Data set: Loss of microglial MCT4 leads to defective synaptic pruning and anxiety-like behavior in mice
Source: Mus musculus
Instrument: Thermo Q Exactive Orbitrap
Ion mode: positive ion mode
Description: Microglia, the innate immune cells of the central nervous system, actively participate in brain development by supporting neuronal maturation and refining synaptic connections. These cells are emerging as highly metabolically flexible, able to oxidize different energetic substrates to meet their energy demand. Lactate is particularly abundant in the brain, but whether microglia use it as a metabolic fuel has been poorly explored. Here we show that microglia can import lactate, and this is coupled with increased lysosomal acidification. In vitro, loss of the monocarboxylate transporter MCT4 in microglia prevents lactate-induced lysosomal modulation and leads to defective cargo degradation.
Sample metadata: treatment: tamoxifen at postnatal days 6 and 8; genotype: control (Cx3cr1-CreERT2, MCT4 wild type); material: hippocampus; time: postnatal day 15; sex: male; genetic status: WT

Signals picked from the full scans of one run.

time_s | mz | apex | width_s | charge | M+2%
81 | 81.014 | 7.2e4 | 22 | - | -
81 | 136.953 | 4.7e4 | 22 | - | -
81 | 147.990 | 4.2e4 | 25 | - | -
81 | 106.992 | 3.8e4 | 5 | - | -
81 | 133.975 | 7.5e4 | 8 | - | -
81 | 180.160 | 4.7e4 | 12 | - | -
82 | 141.091 | 1.3e5 | 33 | - | -
82 | 252.944 | 6.9e4 | 49 | - | -
82 | 145.000 | 6.6e4 | 10 | - | -
82 | 220.891 | 5.6e4 | 24 | - | -
82 | 107.529 | 5.6e4 | 10 | - | -
82 | 172.953 | 5.1e4 | 17 | - | -
82 | 191.935 | 5.0e4 | 19 | - | -
82 | 132.066 | 4.2e4 | 6 | - | -
82 | 121.101 | 3.9e4 | 13 | - | -
82 | 100.030 | 3.7e4 | 8 | - | -
82 | 125.972 | 3.6e4 | 3 | - | -
82 | 232.928 | 3.6e4 | 8 | - | -
82 | 88.952 | 3.3e4 | 5 | - | -
82 | 212.001 | 2.9e4 | 7 | - | -
82 | 275.960 | 2.7e4 | 4 | - | -
82 | 102.970 | 3.2e5 | 24 | - | -
82 | 120.981 | 2.2e5 | 21 | - | -
82 | 298.877 | 1.4e5 | 6 | - | -
82 | 183.985 | 1.1e5 | 11 | - | -
82 | 154.985 | 1.1e5 | 10 | - | -
82 | 91.524 | 1.0e5 | 43 | - | -
82 | 162.967 | 7.2e4 | 25 | - | -
82 | 158.973 | 6.2e4 | 29 | - | -
82 | 118.967 | 6.1e4 | 25 | - | -
82 | 112.520 | 5.5e4 | 4 | - | -
82 | 130.978 | 5.1e4 | 49 | - | -
82 | 151.938 | 4.9e4 | 25 | - | -
82 | 77.043 | 4.6e4 | 20 | - | -
82 | 182.996 | 4.5e4 | 7 | - | -
82 | 131.979 | 4.5e4 | 3 | - | -
82 | 154.942 | 4.4e4 | 17 | - | -
82 | 135.970 | 3.6e4 | 7 | - | -
82 | 182.962 | 3.4e4 | 13 | - | -
82 | 151.076 | 3.3e4 | 2 | - | -
